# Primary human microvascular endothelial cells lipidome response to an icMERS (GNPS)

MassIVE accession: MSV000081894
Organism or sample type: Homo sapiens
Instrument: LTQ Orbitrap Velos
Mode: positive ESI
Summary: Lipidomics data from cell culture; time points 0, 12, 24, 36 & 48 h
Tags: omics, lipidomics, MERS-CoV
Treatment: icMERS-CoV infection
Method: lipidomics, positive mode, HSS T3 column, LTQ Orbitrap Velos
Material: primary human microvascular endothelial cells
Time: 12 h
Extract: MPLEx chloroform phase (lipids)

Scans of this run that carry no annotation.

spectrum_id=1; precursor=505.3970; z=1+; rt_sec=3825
mass/charge|Relative
109.082|7.3
123.078|6.0
125.133|5.5
151.148|11.8
179.228|3.4
193.188|10.2
207.171|4.8
235.244|3.5
281.253|5.0
295.256|5.7
309.290|4.1
319.379|3.1
323.402|4.3
351.342|6.1
379.348|3.2
448.660|3.4
449.703|3.8
469.540|4.6
487.530|100.0
488.559|18.9

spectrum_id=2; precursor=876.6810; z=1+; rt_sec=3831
mass/charge|Relative
184.015|100.0
311.297|53.4
526.445|14.4
590.509|3.2
691.805|8.0
735.701|29.9
816.732|5.7
817.760|7.3
858.844|6.1
859.858|3.7

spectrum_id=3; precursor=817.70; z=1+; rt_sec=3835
mass/charge|Relative
184.090|100.0
185.056|25.4
186.074|9.9
799.831|32.2

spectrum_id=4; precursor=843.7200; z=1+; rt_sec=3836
mass/charge|Relative
184.079|100.0
185.037|26.3
186.036|7.3
658.775|7.5
825.799|40.0

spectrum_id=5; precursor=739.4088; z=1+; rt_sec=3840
mass/charge|Relative
264.223|3.5
337.350|6.1
339.972|26.9
347.342|33.6
365.412|100.0
370.430|10.9
593.663|7.8
614.693|8.5
615.636|10.4
619.640|6.0
676.791|3.2
683.607|4.4
720.696|7.7
722.208|73.6

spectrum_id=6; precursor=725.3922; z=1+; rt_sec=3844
mass/charge|Relative
333.360|27.4
340.005|21.7
351.384|100.0
364.398|4.2
365.415|3.5
669.593|12.4
706.872|24.4
707.803|33.8
708.432|49.6

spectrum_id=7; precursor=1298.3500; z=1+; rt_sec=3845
mass/charge|Relative
475.292|25.7
689.203|25.4
716.526|20.4
816.090|89.9
816.828|40.8
829.533|19.8
830.630|31.4
838.842|22.2
891.297|31.2
919.838|25.1
1081.164|24.4
1089.169|24.4
1144.386|21.2
1208.137|23.4
1227.392|23.3
1236.126|27.8
1247.184|45.6
1262.176|36.4
1263.359|79.6
1267.136|19.0
1280.152|100.0
1281.817|26.9

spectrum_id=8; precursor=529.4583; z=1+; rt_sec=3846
mass/charge|Relative
147.044|56.4
165.054|100.0
175.111|4.8
203.106|30.3
221.116|26.1
259.168|33.5

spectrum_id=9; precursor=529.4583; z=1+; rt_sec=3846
mass/charge|Relative
165.034|3.2
203.104|4.5
221.075|10.8
259.158|100.0
277.173|7.9
473.382|51.6

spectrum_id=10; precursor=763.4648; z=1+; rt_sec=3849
mass/charge|Relative
184.061|10.8
322.019|21.0
407.445|100.0
578.654|3.4
621.707|4.2
622.694|4.4
745.186|5.4
746.399|33.2

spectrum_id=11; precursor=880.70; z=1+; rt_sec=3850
mass/charge|Relative
184.027|100.0
185.036|22.8
186.030|6.6
593.653|3.6
739.618|4.5
821.783|3.5
837.533|3.2
862.894|3.4

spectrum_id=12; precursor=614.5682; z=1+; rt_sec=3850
mass/charge|Relative
109.100|11.2
264.267|60.6
296.330|19.3
297.334|22.1
338.376|9.4
339.380|11.6
353.395|17.7
370.366|22.7
371.370|31.7
381.428|8.6
384.386|9.3
385.385|37.9
392.387|20.5
398.394|14.0
399.401|49.3
413.416|19.5
426.431|10.8
427.431|29.7
441.445|13.6
483.533|20.1
551.593|100.0
558.411|22.3

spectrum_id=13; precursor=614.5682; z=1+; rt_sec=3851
mass/charge|Relative
264.312|10.8
300.322|3.6
313.256|50.3
338.408|3.4
339.367|4.6
341.318|59.1
356.852|3.0
370.454|8.0
384.442|6.5
385.407|8.4
392.414|7.8
399.490|11.3
413.425|4.0
427.500|7.5
502.487|3.4
550.758|4.0
551.668|100.0
558.500|9.9
579.556|98.1
595.675|16.4
596.716|32.3
597.563|37.9

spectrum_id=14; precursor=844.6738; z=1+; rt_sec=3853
mass/charge|Relative
184.079|100.0
185.070|11.7
660.697|15.3
827.826|5.3

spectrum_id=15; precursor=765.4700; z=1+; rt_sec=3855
mass/charge|Relative
193.155|3.6
291.317|3.2
292.356|3.8
322.037|16.7
323.111|11.1
324.009|19.5
407.413|93.2
408.452|62.6
409.454|100.0
464.406|4.1
579.700|7.9
580.705|33.3
619.776|7.0
632.732|3.5
641.762|10.0
667.752|8.5
709.656|15.6
729.917|3.2
730.736|4.7
746.808|6.8
747.880|38.3
748.553|65.7

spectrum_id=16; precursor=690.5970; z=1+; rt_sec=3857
mass/charge|Relative
95.085|22.1
97.101|10.6
107.085|10.3
109.100|20.6
111.116|8.6
119.085|13.0
121.100|14.1
123.116|15.6
133.101|9.2
135.117|9.2
137.132|9.2
140.107|8.5
147.116|9.4
184.072|22.0
203.178|12.2
217.194|11.9
297.258|15.3
315.266|31.5
341.303|100.0
365.340|39.1
389.303|60.1
655.572|8.4

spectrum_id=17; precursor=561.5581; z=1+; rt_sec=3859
mass/charge|Relative
267.208|4.7
281.228|5.3
295.246|7.4
309.266|7.4
323.305|8.5
337.297|9.5
351.373|10.0
365.352|10.0
379.374|12.8
393.370|12.2
407.406|13.1
417.432|4.6
421.422|14.0
435.378|12.6
449.463|9.8
463.445|11.7
477.434|14.0
491.487|7.9
505.473|8.4
515.552|4.6
525.590|9.3
543.554|100.0

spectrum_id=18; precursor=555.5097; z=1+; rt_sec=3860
mass/charge|Relative
145.055|6.9
173.078|28.8
201.107|100.0
202.061|7.7
219.067|10.0
243.192|6.1
499.376|7.3
520.575|3.8
537.512|13.3
538.595|14.9

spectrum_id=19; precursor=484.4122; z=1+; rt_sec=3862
mass/charge|Relative
232.169|95.1
356.388|4.4
484.413|100.0

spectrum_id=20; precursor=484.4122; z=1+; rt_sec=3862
mass/charge|Relative
232.183|100.0
233.194|14.3
356.435|73.1
465.478|12.5
466.474|20.2
467.467|14.2

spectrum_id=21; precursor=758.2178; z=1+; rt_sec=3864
mass/charge|Relative
147.065|19.4
149.044|55.4
167.055|5.3
184.073|17.9
207.032|10.5
221.083|46.1
225.042|24.7
239.094|13.9
266.998|6.6
281.050|100.0
285.008|11.1
299.061|65.9
326.965|12.3
341.016|69.0
344.975|13.5
355.069|45.6
359.027|49.5
367.319|6.5
400.983|5.6
415.035|54.9
429.087|18.5
475.000|7.5

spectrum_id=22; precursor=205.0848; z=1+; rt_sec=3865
mass/charge|Relative
177.090|81.5
187.042|68.4
196.942|74.7
205.083|100.0

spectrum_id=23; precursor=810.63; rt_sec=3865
mass/charge|Relative
95.085|4.0
184.073|33.9
294.314|3.8
313.273|10.4
337.273|19.1
339.288|13.5
365.304|5.5
392.291|17.5
393.335|5.8
419.350|100.0
421.366|8.2
447.381|4.4
474.369|3.9
669.615|4.6

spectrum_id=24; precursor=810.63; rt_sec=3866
mass/charge|Relative
184.058|3.8
294.328|4.1
337.281|3.4
364.243|3.9
390.328|8.9
392.290|100.0
418.346|6.6
419.351|43.8
420.212|3.6
421.358|3.4
446.345|6.7
448.376|3.5
449.374|4.9
472.366|15.0
474.362|24.3
498.409|14.0
669.622|38.0
792.693|25.4

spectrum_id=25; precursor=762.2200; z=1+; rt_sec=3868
mass/charge|Relative
184.061|100.0
185.056|12.7
281.083|51.2
282.064|44.4
283.061|78.8
284.043|25.5
285.121|16.2
298.969|10.8
343.141|14.7
357.157|12.9
429.080|11.5
430.139|17.8
431.130|47.2
432.121|26.2
433.104|27.5
503.190|10.0
504.196|22.4
505.179|82.3
506.146|53.9
507.130|82.2
620.695|87.0
743.766|11.7

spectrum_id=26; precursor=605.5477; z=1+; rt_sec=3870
mass/charge|Relative
93.069|3.3
95.085|31.7
97.101|20.1
107.085|3.3
109.101|26.5
111.116|11.8
121.101|11.9
123.116|14.8
125.132|3.4
135.116|12.3
137.132|8.5
139.111|2.0
149.132|8.0
163.147|3.8
165.163|4.1
177.163|1.9
247.241|6.9
264.267|3.1
265.252|14.5
267.267|6.1
293.283|2.2
605.550|100.0

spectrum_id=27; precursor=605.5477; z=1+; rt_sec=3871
mass/charge|Relative
137.162|7.0
151.178|9.3
165.202|8.6
179.207|5.2
239.253|6.6
264.330|13.8
265.263|85.8
267.294|29.2
293.238|16.3
321.326|22.0
531.589|17.9
545.784|6.0
546.760|7.5
547.657|5.1
549.668|6.2
561.678|7.3
569.727|10.2
586.731|26.4
587.682|100.0
588.701|7.9

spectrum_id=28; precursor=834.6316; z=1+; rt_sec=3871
mass/charge|Relative
91.054|13.5
93.069|11.9
95.085|13.0
105.069|11.4
107.085|9.1
109.101|5.9
117.069|8.5
119.085|16.9
121.101|12.5
129.054|13.0
131.085|10.4
133.101|14.1
147.116|7.9
184.073|66.4
203.179|19.1
269.225|8.0
312.298|6.7
361.272|100.0
376.392|37.8
387.287|14.8
394.403|5.9
474.369|53.7

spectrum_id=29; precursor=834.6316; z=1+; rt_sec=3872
mass/charge|Relative
361.275|14.1
448.383|7.8
474.363|100.0
816.703|13.8

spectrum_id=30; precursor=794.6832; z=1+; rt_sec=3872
mass/charge|Relative
184.073|5.6
252.268|12.0
264.268|100.0
265.271|8.3
282.278|12.2
616.637|4.8
632.632|3.1

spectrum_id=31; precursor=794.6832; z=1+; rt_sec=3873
mass/charge|Relative
264.295|52.1
602.693|4.5
614.693|100.0
616.683|15.4
632.696|28.4

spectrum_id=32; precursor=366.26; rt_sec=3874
mass/charge|Relative
88.105|17.9
97.062|9.0
121.077|9.7
123.146|7.6
149.088|16.4
165.182|12.0
212.196|7.9
240.294|25.6
268.323|14.2
271.279|8.1
292.364|10.2
293.301|30.4
306.300|11.4
309.071|18.2
310.238|12.7
311.343|25.3
322.331|14.7
330.349|11.4
331.367|38.0
339.348|15.0
348.303|100.0
349.278|80.0

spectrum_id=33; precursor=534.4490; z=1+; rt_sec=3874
mass/charge|Relative
155.205|6.6
263.218|4.8
284.319|18.6
296.223|8.5
366.389|6.1
422.469|5.5
474.412|5.0
475.765|4.5
492.659|9.4
498.732|11.4
499.556|17.7
506.461|5.7
515.608|6.6
516.589|100.0
517.598|17.2

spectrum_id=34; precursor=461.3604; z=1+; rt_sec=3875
mass/charge|Relative
85.105|39.7
97.120|3.3
99.105|41.8
113.131|8.4
141.148|80.9
148.983|13.4
155.149|65.2
167.061|4.3
289.155|95.9
303.103|100.0
307.171|41.4
321.202|33.3
363.424|4.1
403.384|3.0
405.403|3.9
443.498|23.1
444.464|3.6

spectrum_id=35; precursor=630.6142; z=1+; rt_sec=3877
mass/charge|Relative
264.325|67.4
282.342|6.0
600.687|15.6
612.684|100.0

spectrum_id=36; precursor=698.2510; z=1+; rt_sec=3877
mass/charge|Relative
147.065|15.3
149.044|41.7
167.055|4.5
207.032|22.3
209.011|4.0
221.084|100.0
225.042|53.3
239.094|26.4
281.050|40.2
295.102|30.9
299.061|24.6
355.069|9.2
369.120|12.8

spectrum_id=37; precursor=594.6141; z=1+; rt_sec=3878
mass/charge|Relative
239.236|12.3
267.267|26.0
295.299|26.3
300.325|1.4
310.309|45.6
311.292|1.9
323.330|13.3
328.320|15.5
576.607|4.8
594.616|100.0

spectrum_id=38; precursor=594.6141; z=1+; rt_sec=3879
mass/charge|Relative
239.268|5.8
267.304|12.9
295.322|14.0
310.341|100.0
323.344|8.5
328.337|36.9
576.662|9.0

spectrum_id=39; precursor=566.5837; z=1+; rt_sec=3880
mass/charge|Relative
267.269|100.0
300.332|16.1
508.560|3.5
548.563|22.1
549.542|26.6

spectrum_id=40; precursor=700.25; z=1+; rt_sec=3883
mass/charge|Relative
147.065|21.2
149.044|53.4
151.041|9.0
207.032|25.9
221.083|100.0
222.084|25.6
223.080|33.6
225.042|57.2
226.042|14.1
227.039|19.0
239.094|27.8
241.091|9.8
281.050|34.3
282.051|11.5
283.047|20.0
295.102|24.3
296.103|10.4
297.099|15.9
299.061|19.5
301.058|12.9
369.120|8.5
371.117|10.3

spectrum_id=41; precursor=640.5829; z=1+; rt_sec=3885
mass/charge|Relative
296.354|7.1
311.335|5.0
339.323|3.4
341.419|5.0
355.402|5.4
368.404|6.4
380.434|3.5
398.438|27.5
412.467|8.9
426.498|3.1
496.575|3.2
510.602|3.2
552.605|3.3
566.741|3.5
580.744|5.0
594.715|7.2
604.770|3.5
605.765|4.4
606.802|7.0
622.710|100.0
623.599|5.8

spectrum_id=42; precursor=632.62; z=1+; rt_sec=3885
mass/charge|Relative
95.085|4.3
109.101|3.3
121.101|3.3
252.268|10.8
253.271|11.1
264.267|88.1
265.271|100.0
266.274|24.8
282.278|22.8
283.281|24.8
284.284|5.7
613.609|7.9
614.613|6.0
632.627|6.4

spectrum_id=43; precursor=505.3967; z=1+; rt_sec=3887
mass/charge|Relative
109.068|10.0
123.141|8.1
125.121|5.4
137.121|13.8
205.212|5.1
207.230|4.4
235.279|5.8
239.280|5.6
282.314|28.2
298.297|4.3
333.414|4.8
374.404|8.2
375.653|3.9
393.471|3.8
403.414|6.0
407.430|5.0
417.322|7.1
449.483|7.8
458.462|5.4
469.484|7.4
487.498|100.0
488.434|11.3

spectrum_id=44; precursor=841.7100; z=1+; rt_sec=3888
mass/charge|Relative
184.034|100.0
656.654|17.2
717.744|5.0
782.724|3.4
823.782|37.4

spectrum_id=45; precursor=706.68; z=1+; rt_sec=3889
mass/charge|Relative
184.036|58.3
407.281|16.0
409.384|16.3
454.304|6.3
547.341|3.7
565.552|8.2
579.386|31.0
580.348|74.4
581.450|5.2
601.495|22.7
630.643|32.2
643.665|4.6
646.704|6.0
648.550|77.5
649.784|4.4
650.555|14.2
661.739|5.1
670.826|8.9
671.629|15.6
688.630|80.6
689.632|63.2
706.675|100.0

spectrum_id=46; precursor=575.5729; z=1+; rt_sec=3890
mass/charge|Relative
239.267|9.1
252.251|9.6
253.196|11.6
267.190|10.8
281.191|12.7
295.240|11.4
309.238|15.2
323.286|15.3
337.301|13.0
351.303|14.7
365.352|13.9
379.315|11.6
393.356|12.7
407.377|14.9
421.411|9.1
435.454|9.6
449.406|12.0
477.452|9.4
491.500|11.6
519.594|9.9
539.517|10.9
557.582|100.0

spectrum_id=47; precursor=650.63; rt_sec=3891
mass/charge|Relative
509.121|3.4
550.606|3.1
592.702|7.9
604.591|3.5
614.744|4.2
615.659|4.9
632.624|100.0
633.610|58.3

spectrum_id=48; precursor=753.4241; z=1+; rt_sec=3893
mass/charge|Relative
339.966|22.8
361.351|37.4
379.358|100.0
697.575|16.5
734.793|3.6
736.229|38.1

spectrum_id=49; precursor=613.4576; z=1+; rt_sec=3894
mass/charge|Relative
264.268|100.0
265.271|37.0
389.210|9.4
445.272|74.4
483.324|3.9
496.544|16.0
500.327|22.6
501.334|86.7
539.386|12.8
557.397|71.0
613.461|23.0

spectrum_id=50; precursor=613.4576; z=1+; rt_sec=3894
mass/charge|Relative
264.302|42.1
265.278|8.9
445.225|3.7
496.561|7.7
501.261|27.9
550.597|3.4
557.366|100.0

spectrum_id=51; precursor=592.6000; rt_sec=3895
mass/charge|Relative
95.085|5.2
97.100|5.2
109.100|7.1
111.116|4.0
121.101|2.7
123.116|6.6
137.132|4.0
151.147|2.1
252.269|2.1
265.251|13.3
267.269|2.7
295.299|10.7
298.308|3.5
312.362|2.0
323.328|2.5
326.340|2.3
354.370|2.7
564.605|63.4
574.591|9.1
592.596|100.0

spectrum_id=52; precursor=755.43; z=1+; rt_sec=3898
mass/charge|Relative
340.051|18.0
341.011|8.9
342.102|20.1
361.361|40.4
362.442|16.8
363.421|20.1
379.360|92.3
380.364|35.7
381.424|71.9
699.620|5.1
737.341|15.2
738.336|100.0

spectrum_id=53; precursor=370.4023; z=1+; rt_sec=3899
mass/charge|Relative
282.314|19.4
283.322|2.7
284.330|1.7
300.325|15.6
326.376|0.6
352.393|3.5
370.402|100.0

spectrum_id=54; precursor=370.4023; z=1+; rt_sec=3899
mass/charge|Relative
283.326|100.0
300.332|66.3
352.399|31.3
353.434|5.4

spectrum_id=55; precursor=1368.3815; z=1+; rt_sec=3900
mass/charge|Relative
280.995|17.8
326.967|14.3
342.169|18.6
355.079|67.3
356.234|21.7
415.118|24.8
429.172|100.0
430.127|21.2
503.223|21.7
504.301|22.7
651.394|11.9
796.670|15.7
822.642|33.1
848.467|17.5
962.992|12.2
1094.274|15.8
1317.516|12.1
1331.995|15.6
1332.835|24.3
1333.686|40.9
1334.400|75.2
1352.060|24.8

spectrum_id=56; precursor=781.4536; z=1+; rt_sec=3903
mass/charge|Relative
389.328|6.1
390.314|4.9
392.398|8.9
393.329|4.0
639.677|38.6
640.632|100.0
746.776|4.2
762.746|7.3
763.743|12.2
764.480|3.4

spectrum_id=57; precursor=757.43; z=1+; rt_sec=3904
mass/charge|Relative
341.057|5.8
342.041|15.9
343.044|7.9
344.143|4.8
364.388|10.7
365.429|6.2
380.408|45.2
381.408|100.0
697.701|7.1
738.206|5.3
739.118|16.4
739.835|37.8
740.455|68.2

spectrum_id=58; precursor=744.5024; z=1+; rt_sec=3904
mass/charge|Relative
109.101|6.5
119.990|4.4
123.117|4.6
134.161|3.5
184.072|100.0
199.086|4.2
598.036|4.6
603.531|27.5

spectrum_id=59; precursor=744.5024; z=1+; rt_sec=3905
mass/charge|Relative
184.166|17.9
364.407|3.2
462.459|3.4
474.484|3.4
603.617|100.0
604.379|5.1
684.842|3.3
686.840|3.9
708.880|8.5
709.793|3.5
714.725|3.4
725.911|11.8
726.810|64.2
727.691|6.7

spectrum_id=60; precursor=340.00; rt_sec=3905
mass/charge|Relative
91.008|1.0
104.016|1.7
105.024|0.9
118.991|0.8
121.019|1.4
124.022|1.3
130.991|13.8
168.987|0.9
196.982|4.8
216.988|1.3
218.984|3.5
230.020|1.1
263.010|1.8
276.042|22.4
340.003|100.0
